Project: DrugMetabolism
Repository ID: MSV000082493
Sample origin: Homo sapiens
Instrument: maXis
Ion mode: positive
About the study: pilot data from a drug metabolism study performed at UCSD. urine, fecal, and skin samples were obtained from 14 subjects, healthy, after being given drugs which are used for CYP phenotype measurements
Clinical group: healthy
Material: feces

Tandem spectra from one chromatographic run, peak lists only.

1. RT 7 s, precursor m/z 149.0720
105.031 <100%> / 125.031 <23%> / 131.926 <15%> / 131.996 <36%>

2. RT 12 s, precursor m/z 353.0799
90.974 <6%> / 161.022 <4%> / 182.036 <5%> / 183.046 <5%> / 198.942 <5%> / 218.931 <4%> / 221.054 <4%> / 234.960 <8%> / 236.006 <5%> / 248.009 <4%> / 256.950 <10%> / 269.187 <5%> / 272.067 <9%> / 272.730 <4%> / 278.987 <4%> / 296.980 <4%> / 307.042 <4%> / 353.080 <100%>

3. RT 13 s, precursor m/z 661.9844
272.068 <7%> / 347.049 <12%> / 353.082 <9%> / 353.960 <8%> / 358.893 <9%> / 423.045 <7%> / 432.911 <10%> / 435.937 <10%> / 436.921 <8%> / 462.861 <8%> / 498.853 <9%> / 499.071 <7%> / 505.030 <7%> / 530.938 <8%> / 532.149 <9%> / 614.106 <10%> / 659.984 <100%> / 661.991 <9%>

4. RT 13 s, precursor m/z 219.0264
103.033 <3%> / 105.030 <6%> / 129.004 <4%> / 130.001 <3%> / 146.995 <3%> / 160.016 <4%> / 161.026 <8%> / 164.033 <3%> / 165.025 <3%> / 168.006 <3%> / 170.996 <6%> / 177.023 <4%> / 186.004 <3%> / 191.041 <7%> / 200.043 <19%> / 208.047 <3%> / 209.049 <13%> / 219.026 <100%>

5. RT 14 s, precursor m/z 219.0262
84.039 <5%> / 105.029 <8%> / 134.019 <5%> / 169.068 <5%> / 170.037 <6%> / 172.064 <6%> / 172.098 <11%> / 178.030 <5%> / 184.092 <5%> / 190.057 <8%> / 192.051 <5%> / 199.057 <5%> / 200.044 <41%> / 200.125 <6%> / 202.096 <5%> / 208.031 <5%> / 209.047 <7%> / 219.027 <100%>

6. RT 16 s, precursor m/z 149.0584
82.008 <2%> / 84.040 <22%> / 85.024 <2%> / 98.009 <1%> / 102.053 <15%> / 103.056 <3%> / 105.031 <15%> / 105.959 <2%> / 110.006 <2%> / 111.018 <2%> / 113.013 <3%> / 118.011 <3%> / 128.021 <9%> / 130.047 <37%> / 131.036 <2%> / 131.052 <5%> / 139.018 <2%> / 149.059 <100%>

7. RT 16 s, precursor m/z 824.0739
202.995 <5%> / 203.054 <100%> / 204.062 <7%> / 205.060 <6%> / 365.103 <6%> / 390.911 <4%> / 422.008 <5%> / 431.470 <5%> / 503.427 <8%> / 511.142 <6%> / 513.983 <5%> / 527.162 <4%> / 538.058 <5%> / 556.011 <5%> / 626.072 <5%> / 637.794 <5%> / 644.011 <54%> / 645.008 <16%>

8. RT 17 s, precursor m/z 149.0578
84.040 <11%> / 85.044 <3%> / 88.948 <2%> / 102.052 <10%> / 105.031 <10%> / 111.020 <4%> / 130.047 <12%> / 132.007 <2%> / 133.979 <2%> / 137.026 <2%> / 149.059 <100%>

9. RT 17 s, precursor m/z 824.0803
203.053 <100%> / 204.055 <15%> / 392.482 <9%> / 408.959 <7%> / 434.118 <13%> / 469.039 <8%> / 470.475 <7%> / 479.966 <9%> / 497.154 <7%> / 514.981 <7%> / 534.514 <9%> / 545.937 <7%> / 574.411 <9%> / 586.120 <7%> / 611.530 <8%> / 641.940 <7%> / 644.011 <58%> / 644.454 <7%>

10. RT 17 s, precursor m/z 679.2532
164.091 <8%> / 218.046 <5%> / 303.993 <5%> / 335.065 <4%> / 337.104 <28%> / 337.716 <6%> / 338.111 <13%> / 354.948 <4%> / 365.135 <100%> / 366.141 <9%> / 438.969 <6%> / 483.036 <5%> / 519.402 <5%> / 529.998 <5%> / 540.105 <5%> / 545.148 <5%> / 566.975 <6%> / 622.033 <5%>

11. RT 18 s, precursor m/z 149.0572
84.040 <5%> / 89.939 <3%> / 97.003 <2%> / 102.054 <3%> / 105.030 <11%> / 110.009 <3%> / 125.001 <3%> / 128.016 <3%> / 130.050 <7%> / 130.098 <5%> / 130.965 <2%> / 136.991 <3%> / 149.058 <100%>

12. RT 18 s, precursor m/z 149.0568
84.041 <2%> / 85.025 <4%> / 104.056 <2%> / 105.030 <7%> / 120.074 <1%> / 121.009 <3%> / 130.049 <8%> / 133.026 <2%> / 149.058 <100%>

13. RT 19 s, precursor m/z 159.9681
102.089 <54%> / 113.960 <37%> / 119.014 <46%> / 137.004 <77%> / 137.019 <60%> / 139.032 <100%> / 146.959 <35%> / 148.974 <40%> / 153.044 <85%>

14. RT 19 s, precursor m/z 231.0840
104.052 <6%> / 114.089 <7%> / 129.050 <9%> / 152.107 <7%> / 167.107 <5%> / 174.062 <6%> / 179.016 <7%> / 184.060 <6%> / 186.108 <5%> / 187.104 <6%> / 189.945 <7%> / 194.050 <6%> / 197.031 <9%> / 204.983 <7%> / 209.034 <12%> / 213.023 <7%> / 229.145 <6%> / 231.084 <100%>

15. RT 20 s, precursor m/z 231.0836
100.071 <7%> / 105.028 <7%> / 140.978 <5%> / 142.086 <5%> / 147.028 <6%> / 149.070 <4%> / 170.094 <5%> / 175.005 <5%> / 177.029 <7%> / 184.103 <7%> / 195.056 <5%> / 206.990 <7%> / 207.972 <5%> / 209.021 <6%> / 213.159 <5%> / 214.114 <5%> / 218.033 <5%> / 231.083 <100%>

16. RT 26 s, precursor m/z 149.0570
83.045 <3%> / 85.060 <4%> / 102.051 <3%> / 105.030 <19%> / 106.034 <4%> / 113.092 <6%> / 132.003 <3%> / 142.983 <3%> / 149.058 <100%>

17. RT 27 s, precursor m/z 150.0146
88.015 <30%> / 103.001 <47%> / 105.032 <88%> / 130.965 <38%> / 131.999 <40%> / 150.017 <100%>

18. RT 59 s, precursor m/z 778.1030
140.986 <7%> / 157.042 <16%> / 157.082 <100%> / 158.089 <14%> / 361.845 <6%> / 394.778 <7%> / 406.956 <7%> / 442.950 <8%> / 468.068 <6%> / 482.981 <7%> / 484.904 <6%> / 579.670 <8%> / 644.006 <10%> / 674.914 <6%> / 687.512 <7%> / 705.974 <6%> / 749.944 <7%> / 750.340 <8%>

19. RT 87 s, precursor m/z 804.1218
181.083 <10%> / 183.098 <100%> / 184.101 <16%> / 185.104 <5%> / 198.989 <6%> / 461.019 <6%> / 515.462 <9%> / 622.016 <5%> / 628.894 <6%> / 644.003 <14%> / 645.014 <8%> / 660.026 <6%> / 663.149 <8%> / 699.948 <6%> / 705.990 <6%> / 748.885 <6%> / 752.906 <10%> / 761.148 <7%>

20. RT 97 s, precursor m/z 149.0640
105.012 <13%> / 105.030 <100%> / 106.035 <14%> / 131.982 <15%> / 131.997 <12%>

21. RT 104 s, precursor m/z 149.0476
84.957 <32%> / 95.081 <26%> / 105.031 <100%>

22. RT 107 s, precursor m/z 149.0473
105.031 <100%>

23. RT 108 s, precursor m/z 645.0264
132.981 <61%> / 193.992 <52%> / 301.131 <59%> / 337.106 <100%> / 409.068 <66%> / 464.739 <55%> / 505.936 <52%> / 515.503 <45%> / 519.960 <41%> / 546.850 <48%> / 572.901 <48%> / 577.757 <52%> / 585.484 <52%> / 596.930 <41%> / 601.962 <41%> / 634.830 <45%> / 641.002 <59%> / 643.500 <43%>

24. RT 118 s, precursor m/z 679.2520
123.079 <6%> / 296.997 <7%> / 321.000 <5%> / 327.091 <6%> / 337.113 <26%> / 338.100 <8%> / 339.218 <6%> / 365.136 <100%> / 366.139 <30%> / 372.066 <6%> / 403.941 <7%> / 425.855 <5%> / 428.944 <6%> / 435.926 <5%> / 498.962 <10%> / 586.336 <8%> / 622.047 <7%> / 634.218 <6%>

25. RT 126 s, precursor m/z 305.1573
105.025 <10%> / 106.084 <9%> / 153.089 <9%> / 198.992 <10%> / 202.877 <5%> / 219.096 <10%> / 227.880 <8%> / 238.995 <5%> / 241.017 <8%> / 244.025 <5%> / 263.909 <10%> / 273.109 <9%> / 281.918 <6%> / 283.024 <6%> / 294.962 <6%> / 296.151 <7%> / 303.139 <12%> / 305.160 <100%>

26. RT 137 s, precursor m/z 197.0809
95.046 <4%> / 113.959 <5%> / 125.022 <5%> / 125.056 <16%> / 125.091 <4%> / 136.928 <6%> / 150.044 <4%> / 151.039 <33%> / 154.940 <7%> / 154.978 <4%> / 158.001 <4%> / 174.973 <13%> / 179.067 <16%> / 181.088 <4%> / 182.053 <7%> / 190.950 <5%> / 192.939 <4%> / 197.077 <100%>

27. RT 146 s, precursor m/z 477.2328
153.124 <6%> / 154.044 <8%> / 155.108 <6%> / 206.096 <6%> / 208.004 <6%> / 265.021 <7%> / 312.859 <6%> / 321.137 <6%> / 351.067 <6%> / 369.421 <5%> / 405.955 <5%> / 417.953 <9%> / 429.143 <5%> / 445.074 <5%> / 461.169 <6%> / 475.111 <6%> / 475.183 <9%> / 477.232 <100%>

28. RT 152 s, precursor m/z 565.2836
227.096 <1%> / 242.107 <1%> / 249.071 <3%> / 253.144 <1%> / 265.116 <1%> / 299.037 <1%> / 337.107 <13%> / 338.115 <2%> / 352.856 <1%> / 383.083 <1%> / 388.136 <2%> / 391.098 <1%> / 403.156 <1%> / 409.267 <2%> / 415.750 <1%> / 522.046 <1%> / 563.151 <5%> / 565.283 <100%>

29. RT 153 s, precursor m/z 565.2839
255.117 <4%> / 267.054 <2%> / 272.132 <2%> / 317.839 <2%> / 337.106 <18%> / 338.110 <3%> / 339.123 <3%> / 366.085 <2%> / 376.195 <2%> / 388.178 <2%> / 427.103 <2%> / 454.212 <2%> / 527.145 <2%> / 550.061 <2%> / 558.522 <2%> / 563.143 <11%> / 563.731 <2%> / 565.284 <100%>

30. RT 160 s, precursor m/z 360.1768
129.094 <7%> / 163.048 <8%> / 163.077 <22%> / 164.082 <5%> / 182.050 <5%> / 232.098 <5%> / 245.009 <6%> / 253.123 <6%> / 268.055 <6%> / 286.137 <6%> / 290.094 <5%> / 322.167 <5%> / 331.135 <8%> / 337.913 <6%> / 353.106 <5%> / 354.000 <6%> / 358.169 <11%> / 360.177 <100%>

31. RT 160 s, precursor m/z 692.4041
89.057 <51%> / 133.083 <55%> / 136.120 <53%> / 223.080 <51%> / 298.149 <66%> / 332.022 <53%> / 337.104 <57%> / 351.184 <53%> / 391.168 <68%> / 393.199 <74%> / 456.920 <68%> / 485.101 <70%> / 562.112 <53%> / 566.987 <55%> / 666.985 <60%> / 675.373 <100%> / 676.388 <68%> / 692.412 <81%>

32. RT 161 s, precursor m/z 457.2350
149.057 <28%> / 151.070 <10%> / 203.084 <10%> / 209.128 <10%> / 227.142 <11%> / 240.140 <12%> / 246.150 <10%> / 261.048 <15%> / 286.101 <11%> / 324.111 <10%> / 332.100 <14%> / 423.072 <12%> / 437.198 <13%> / 446.238 <15%> / 450.225 <11%> / 454.223 <33%> / 454.725 <13%> / 457.232 <100%>

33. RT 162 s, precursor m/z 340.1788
105.031 <5%> / 112.047 <6%> / 122.062 <7%> / 149.022 <5%> / 162.067 <6%> / 163.070 <8%> / 195.031 <6%> / 230.043 <5%> / 240.078 <7%> / 241.134 <8%> / 243.902 <6%> / 269.101 <5%> / 288.132 <5%> / 323.070 <5%> / 338.108 <100%> / 338.168 <12%> / 338.667 <5%> / 340.179 <49%>

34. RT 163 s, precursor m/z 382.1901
83.083 <6%> / 193.087 <6%> / 206.117 <5%> / 215.083 <6%> / 224.057 <5%> / 238.054 <6%> / 240.065 <6%> / 262.152 <6%> / 268.973 <6%> / 270.118 <6%> / 306.155 <7%> / 336.265 <6%> / 348.994 <8%> / 371.702 <7%> / 375.205 <7%> / 376.081 <7%> / 380.115 <6%> / 382.191 <100%>

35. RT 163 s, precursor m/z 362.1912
89.054 <3%> / 133.088 <5%> / 163.076 <9%> / 181.065 <4%> / 185.110 <5%> / 197.046 <4%> / 208.058 <4%> / 219.121 <4%> / 242.035 <4%> / 242.980 <3%> / 264.089 <3%> / 299.080 <4%> / 319.139 <4%> / 323.147 <4%> / 360.195 <9%> / 360.227 <4%> / 360.688 <4%> / 362.192 <100%>

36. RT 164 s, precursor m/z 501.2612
89.056 <3%> / 149.060 <3%> / 173.066 <3%> / 175.092 <3%> / 185.116 <3%> / 284.140 <3%> / 337.103 <3%> / 339.113 <3%> / 339.218 <3%> / 341.104 <3%> / 409.230 <3%> / 480.262 <3%> / 481.016 <3%> / 490.268 <4%> / 498.250 <23%> / 498.751 <13%> / 499.257 <5%> / 501.260 <100%>

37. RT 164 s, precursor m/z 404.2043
89.059 <4%> / 135.088 <4%> / 149.056 <5%> / 173.015 <4%> / 193.069 <4%> / 199.096 <6%> / 201.116 <4%> / 222.034 <5%> / 247.080 <4%> / 283.126 <5%> / 285.093 <4%> / 324.158 <4%> / 359.173 <7%> / 368.151 <4%> / 369.117 <10%> / 393.207 <8%> / 402.194 <4%> / 404.202 <100%>

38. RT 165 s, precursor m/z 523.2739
89.055 <7%> / 113.059 <3%> / 133.083 <12%> / 233.071 <3%> / 244.993 <3%> / 267.156 <4%> / 274.154 <3%> / 283.186 <6%> / 337.109 <4%> / 405.136 <3%> / 457.779 <5%> / 486.876 <3%> / 512.280 <3%> / 512.787 <4%> / 520.261 <31%> / 520.765 <22%> / 521.270 <13%> / 523.274 <100%>

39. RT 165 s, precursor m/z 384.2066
89.054 <6%> / 166.093 <10%> / 237.022 <3%> / 239.086 <4%> / 239.150 <3%> / 243.156 <4%> / 251.079 <5%> / 265.072 <4%> / 295.799 <4%> / 296.063 <4%> / 312.166 <3%> / 321.136 <3%> / 337.082 <3%> / 352.859 <4%> / 364.177 <5%> / 381.697 <15%> / 382.192 <5%> / 384.205 <100%>

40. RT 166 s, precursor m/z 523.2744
89.056 <13%> / 133.084 <8%> / 250.141 <2%> / 251.145 <2%> / 261.131 <3%> / 272.160 <3%> / 287.144 <2%> / 296.156 <3%> / 337.093 <2%> / 426.727 <2%> / 432.729 <2%> / 512.285 <5%> / 512.781 <3%> / 520.261 <22%> / 520.765 <24%> / 521.194 <2%> / 521.255 <7%> / 523.274 <100%>

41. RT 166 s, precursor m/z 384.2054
85.027 <6%> / 134.088 <7%> / 173.078 <5%> / 263.126 <7%> / 266.106 <6%> / 279.038 <6%> / 298.090 <5%> / 299.006 <12%> / 299.113 <9%> / 320.232 <7%> / 325.128 <6%> / 325.192 <5%> / 348.152 <5%> / 352.076 <6%> / 359.077 <7%> / 382.159 <5%> / 382.190 <11%> / 384.202 <100%>

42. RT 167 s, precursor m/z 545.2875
89.055 <3%> / 133.082 <4%> / 177.111 <4%> / 195.122 <2%> / 233.073 <2%> / 261.129 <2%> / 287.145 <2%> / 331.171 <2%> / 337.104 <8%> / 512.295 <2%> / 534.294 <4%> / 534.798 <5%> / 535.799 <2%> / 542.278 <22%> / 542.774 <13%> / 543.283 <7%> / 543.774 <2%> / 545.287 <100%>

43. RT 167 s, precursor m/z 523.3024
89.057 <34%> / 105.033 <20%> / 133.085 <100%> / 139.069 <20%> / 151.097 <34%> / 177.114 <44%> / 188.104 <21%> / 221.139 <27%> / 223.135 <26%> / 283.194 <21%> / 287.148 <37%> / 337.111 <35%> / 415.263 <26%> / 426.216 <20%> / 520.253 <31%> / 520.295 <24%> / 520.768 <52%> / 521.261 <71%>

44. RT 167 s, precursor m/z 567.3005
89.055 <8%> / 133.082 <10%> / 151.099 <6%> / 200.104 <5%> / 228.131 <4%> / 239.149 <11%> / 243.114 <4%> / 268.204 <7%> / 331.152 <4%> / 410.914 <5%> / 547.313 <6%> / 553.271 <9%> / 556.312 <5%> / 556.796 <6%> / 564.288 <28%> / 564.796 <12%> / 565.291 <10%> / 567.300 <100%>

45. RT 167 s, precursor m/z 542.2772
89.054 <30%> / 131.068 <9%> / 133.083 <20%> / 175.107 <7%> / 227.059 <8%> / 245.064 <13%> / 254.107 <6%> / 263.079 <11%> / 277.093 <6%> / 287.150 <7%> / 305.159 <7%> / 371.078 <6%> / 440.166 <6%> / 493.214 <11%> / 534.292 <11%> / 534.801 <20%> / 535.305 <9%> / 542.277 <100%>

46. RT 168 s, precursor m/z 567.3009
89.057 <5%> / 133.084 <4%> / 134.085 <2%> / 177.114 <3%> / 239.153 <2%> / 261.131 <2%> / 287.157 <2%> / 349.190 <2%> / 393.224 <2%> / 415.256 <2%> / 529.647 <2%> / 556.308 <3%> / 556.811 <8%> / 564.291 <22%> / 564.792 <17%> / 565.296 <10%> / 565.799 <3%> / 567.298 <100%>

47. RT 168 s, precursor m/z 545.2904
89.057 <16%> / 131.072 <6%> / 133.085 <20%> / 137.061 <6%> / 155.068 <10%> / 177.110 <11%> / 206.118 <5%> / 239.151 <9%> / 272.164 <4%> / 283.179 <5%> / 331.173 <4%> / 337.104 <22%> / 349.190 <6%> / 542.274 <25%> / 542.777 <13%> / 543.176 <7%> / 543.777 <7%> / 545.287 <100%>

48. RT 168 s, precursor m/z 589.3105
89.057 <5%> / 133.084 <5%> / 177.110 <5%> / 244.126 <2%> / 261.135 <3%> / 329.240 <2%> / 393.208 <5%> / 399.148 <2%> / 409.884 <2%> / 415.163 <4%> / 481.272 <3%> / 511.669 <2%> / 532.679 <2%> / 578.320 <6%> / 586.304 <18%> / 586.804 <10%> / 587.304 <4%> / 589.312 <100%>

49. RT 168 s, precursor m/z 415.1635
145.102 <7%> / 171.036 <8%> / 183.107 <8%> / 211.096 <18%> / 216.032 <8%> / 227.058 <22%> / 238.997 <11%> / 245.069 <64%> / 249.068 <10%> / 263.053 <11%> / 263.083 <80%> / 264.075 <10%> / 265.086 <9%> / 313.192 <11%> / 373.152 <11%> / 396.248 <8%> / 413.211 <40%> / 415.163 <100%>

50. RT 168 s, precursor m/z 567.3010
89.057 <4%> / 111.041 <2%> / 133.085 <8%> / 155.067 <2%> / 177.108 <2%> / 239.148 <2%> / 261.136 <2%> / 393.209 <2%> / 437.239 <1%> / 556.302 <5%> / 556.812 <4%> / 557.314 <3%> / 564.291 <24%> / 564.788 <14%> / 565.290 <8%> / 565.338 <2%> / 565.786 <1%> / 567.300 <100%>

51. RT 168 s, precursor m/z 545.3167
81.031 <22%> / 89.054 <36%> / 131.070 <16%> / 133.084 <53%> / 177.111 <39%> / 199.097 <20%> / 239.147 <20%> / 283.177 <18%> / 287.149 <16%> / 294.166 <15%> / 316.177 <15%> / 327.203 <24%> / 337.107 <100%> / 338.104 <19%> / 542.202 <16%> / 542.277 <27%> / 542.780 <35%> / 543.289 <16%>

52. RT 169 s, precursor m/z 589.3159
89.054 <3%> / 133.086 <10%> / 134.090 <2%> / 177.113 <2%> / 221.139 <3%> / 250.142 <2%> / 287.144 <2%> / 327.212 <2%> / 371.238 <3%> / 437.232 <3%> / 557.308 <2%> / 578.317 <5%> / 578.826 <10%> / 579.828 <2%> / 586.302 <25%> / 586.806 <19%> / 587.306 <5%> / 589.310 <100%>

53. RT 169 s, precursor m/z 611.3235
133.089 <3%> / 149.059 <3%> / 177.108 <3%> / 245.047 <3%> / 261.131 <4%> / 337.103 <18%> / 349.182 <3%> / 384.902 <3%> / 393.210 <4%> / 481.273 <4%> / 564.288 <3%> / 586.292 <3%> / 602.328 <3%> / 608.311 <14%> / 608.819 <7%> / 609.277 <5%> / 609.320 <10%> / 611.324 <100%>

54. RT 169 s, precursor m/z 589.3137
89.054 <3%> / 133.087 <3%> / 177.110 <2%> / 239.151 <1%> / 287.160 <1%> / 437.250 <1%> / 459.280 <1%> / 481.266 <1%> / 556.307 <1%> / 558.016 <1%> / 578.323 <6%> / 578.825 <5%> / 579.325 <1%> / 586.303 <22%> / 586.808 <12%> / 587.300 <5%> / 587.799 <1%> / 589.312 <100%>

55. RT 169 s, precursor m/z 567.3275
89.056 <47%> / 133.084 <100%> / 155.064 <14%> / 166.088 <14%> / 177.113 <33%> / 178.115 <15%> / 195.123 <20%> / 239.146 <24%> / 263.154 <14%> / 272.160 <14%> / 287.144 <25%> / 316.183 <17%> / 325.173 <14%> / 327.198 <16%> / 556.317 <28%> / 564.294 <78%> / 564.789 <27%> / 565.291 <38%>

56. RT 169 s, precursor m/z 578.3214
89.055 <40%> / 133.082 <84%> / 173.080 <13%> / 177.110 <11%> / 195.119 <11%> / 211.045 <12%> / 217.105 <29%> / 261.134 <25%> / 265.143 <100%> / 267.161 <19%> / 305.160 <31%> / 337.107 <57%> / 349.189 <31%> / 350.188 <11%> / 365.145 <16%> / 393.215 <17%> / 459.250 <16%> / 481.769 <11%>

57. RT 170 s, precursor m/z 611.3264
133.084 <13%> / 155.070 <4%> / 239.149 <4%> / 243.125 <4%> / 283.182 <3%> / 287.160 <3%> / 327.203 <3%> / 331.179 <2%> / 337.106 <3%> / 343.166 <2%> / 349.183 <3%> / 459.283 <3%> / 462.733 <3%> / 600.335 <9%> / 608.319 <19%> / 608.815 <6%> / 609.327 <7%> / 611.329 <100%>

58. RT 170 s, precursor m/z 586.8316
87.042 <38%> / 89.056 <81%> / 133.082 <95%> / 173.079 <43%> / 177.114 <82%> / 217.105 <44%> / 221.135 <50%> / 261.137 <47%> / 283.173 <34%> / 305.155 <32%> / 350.185 <37%> / 375.196 <31%> / 393.210 <36%> / 437.238 <67%> / 567.324 <40%> / 576.343 <40%> / 578.323 <88%> / 578.820 <100%>

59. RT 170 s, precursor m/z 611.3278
89.055 <5%> / 133.085 <7%> / 177.109 <4%> / 239.151 <1%> / 261.131 <1%> / 337.106 <2%> / 343.164 <2%> / 349.188 <2%> / 393.211 <1%> / 600.336 <4%> / 600.844 <2%> / 601.332 <3%> / 601.833 <1%> / 608.317 <25%> / 608.820 <17%> / 609.319 <11%> / 609.819 <2%> / 611.326 <100%>

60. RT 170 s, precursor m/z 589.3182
89.056 <13%> / 107.068 <3%> / 133.085 <17%> / 139.076 <3%> / 155.070 <2%> / 177.110 <5%> / 195.123 <5%> / 221.139 <4%> / 243.123 <2%> / 327.196 <3%> / 331.182 <2%> / 578.327 <6%> / 578.826 <3%> / 586.300 <28%> / 586.806 <16%> / 587.302 <4%> / 587.813 <3%> / 589.313 <100%>

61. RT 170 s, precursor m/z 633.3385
116.065 <2%> / 133.083 <6%> / 137.057 <3%> / 177.107 <3%> / 221.141 <3%> / 239.140 <2%> / 294.154 <3%> / 305.140 <2%> / 331.173 <3%> / 375.198 <3%> / 448.276 <2%> / 500.218 <2%> / 630.326 <24%> / 630.831 <16%> / 631.213 <2%> / 631.331 <12%> / 631.823 <5%> / 633.338 <100%>

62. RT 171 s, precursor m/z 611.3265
89.056 <5%> / 111.045 <2%> / 133.084 <9%> / 177.112 <9%> / 219.122 <2%> / 283.176 <3%> / 287.149 <2%> / 327.199 <4%> / 331.170 <3%> / 371.225 <1%> / 600.334 <6%> / 600.833 <8%> / 601.337 <2%> / 608.316 <25%> / 608.819 <6%> / 609.319 <9%> / 609.822 <1%> / 611.325 <100%>

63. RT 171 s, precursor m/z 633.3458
87.041 <2%> / 89.056 <6%> / 133.083 <5%> / 177.113 <2%> / 243.118 <2%> / 371.227 <2%> / 418.223 <2%> / 419.228 <2%> / 481.265 <2%> / 619.303 <2%> / 621.203 <2%> / 622.350 <4%> / 622.851 <5%> / 630.330 <26%> / 630.828 <12%> / 631.333 <6%> / 631.842 <2%> / 633.337 <100%>

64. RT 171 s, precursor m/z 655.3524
89.057 <5%> / 129.100 <2%> / 133.083 <6%> / 177.109 <5%> / 221.140 <5%> / 337.105 <37%> / 338.106 <29%> / 339.115 <6%> / 452.124 <2%> / 453.112 <3%> / 573.227 <3%> / 586.541 <3%> / 645.324 <2%> / 652.339 <18%> / 652.846 <18%> / 653.345 <8%> / 653.844 <4%> / 655.351 <100%>

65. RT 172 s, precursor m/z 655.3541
89.055 <5%> / 133.083 <4%> / 151.078 <2%> / 177.111 <4%> / 243.124 <2%> / 283.189 <2%> / 305.147 <2%> / 337.109 <19%> / 338.106 <23%> / 339.114 <5%> / 437.241 <2%> / 630.815 <2%> / 644.360 <5%> / 651.336 <2%> / 652.346 <22%> / 652.843 <8%> / 653.348 <9%> / 655.349 <100%>

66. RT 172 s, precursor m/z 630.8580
89.056 <55%> / 99.037 <37%> / 133.084 <100%> / 155.071 <17%> / 177.114 <31%> / 228.127 <27%> / 301.133 <18%> / 305.160 <23%> / 336.091 <16%> / 349.184 <28%> / 437.232 <18%> / 498.252 <19%> / 546.298 <17%> / 622.352 <70%> / 622.865 <18%> / 623.345 <26%> / 624.339 <16%> / 627.753 <16%>

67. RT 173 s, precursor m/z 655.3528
89.056 <4%> / 133.085 <5%> / 134.084 <1%> / 177.110 <2%> / 337.106 <13%> / 338.106 <10%> / 339.110 <2%> / 375.199 <1%> / 393.216 <1%> / 437.240 <2%> / 644.367 <7%> / 644.861 <6%> / 645.369 <3%> / 652.340 <19%> / 652.848 <13%> / 653.346 <6%> / 653.848 <4%> / 655.351 <100%>

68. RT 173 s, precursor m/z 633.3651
89.056 <100%> / 107.068 <20%> / 133.085 <61%> / 177.113 <48%> / 221.138 <27%> / 239.143 <27%> / 272.155 <23%> / 283.173 <18%> / 285.170 <18%> / 306.166 <19%> / 331.184 <22%> / 393.215 <19%> / 563.274 <17%> / 622.338 <19%> / 630.331 <66%> / 630.835 <31%> / 631.329 <34%> / 631.362 <21%>

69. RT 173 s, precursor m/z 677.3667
89.055 <5%> / 131.065 <3%> / 133.083 <15%> / 177.110 <4%> / 195.123 <3%> / 283.185 <4%> / 287.153 <5%> / 325.202 <3%> / 337.103 <12%> / 365.135 <37%> / 366.140 <10%> / 367.140 <3%> / 371.185 <3%> / 666.871 <3%> / 674.354 <19%> / 674.865 <12%> / 675.362 <6%> / 677.365 <100%>

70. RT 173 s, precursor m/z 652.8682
89.058 <6%> / 133.083 <6%> / 135.065 <2%> / 177.109 <3%> / 217.105 <2%> / 221.137 <2%> / 305.153 <3%> / 337.105 <100%> / 338.110 <12%> / 339.115 <4%> / 393.214 <4%> / 641.885 <2%> / 644.363 <7%> / 644.864 <3%> / 645.365 <3%>

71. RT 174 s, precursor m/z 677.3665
89.056 <6%> / 133.084 <5%> / 134.086 <2%> / 177.104 <2%> / 305.160 <2%> / 337.110 <6%> / 338.106 <3%> / 365.142 <12%> / 366.138 <2%> / 507.286 <1%> / 666.377 <11%> / 666.874 <5%> / 667.370 <2%> / 674.357 <18%> / 674.859 <28%> / 675.371 <6%> / 675.862 <3%> / 677.365 <100%>

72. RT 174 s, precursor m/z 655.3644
89.056 <18%> / 133.088 <29%> / 177.113 <21%> / 221.140 <12%> / 239.149 <12%> / 283.175 <16%> / 327.211 <10%> / 337.104 <100%> / 338.108 <92%> / 339.112 <13%> / 375.206 <9%> / 415.248 <10%> / 459.285 <9%> / 644.368 <12%> / 652.336 <58%> / 652.845 <37%> / 652.885 <17%> / 653.342 <17%>

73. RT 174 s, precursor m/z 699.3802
89.056 <7%> / 133.085 <20%> / 177.112 <8%> / 178.115 <4%> / 213.125 <4%> / 221.130 <4%> / 327.201 <5%> / 331.179 <4%> / 375.202 <4%> / 419.226 <4%> / 503.188 <4%> / 688.387 <14%> / 696.369 <36%> / 696.871 <27%> / 697.355 <10%> / 697.423 <6%> / 697.870 <5%> / 699.375 <100%>

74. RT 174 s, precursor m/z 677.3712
89.055 <10%> / 133.085 <14%> / 177.112 <7%> / 195.121 <3%> / 239.148 <3%> / 243.124 <3%> / 317.208 <3%> / 337.107 <17%> / 365.139 <29%> / 366.140 <7%> / 415.251 <2%> / 481.272 <4%> / 666.376 <10%> / 666.875 <4%> / 674.354 <19%> / 674.857 <14%> / 675.380 <7%> / 677.364 <100%>
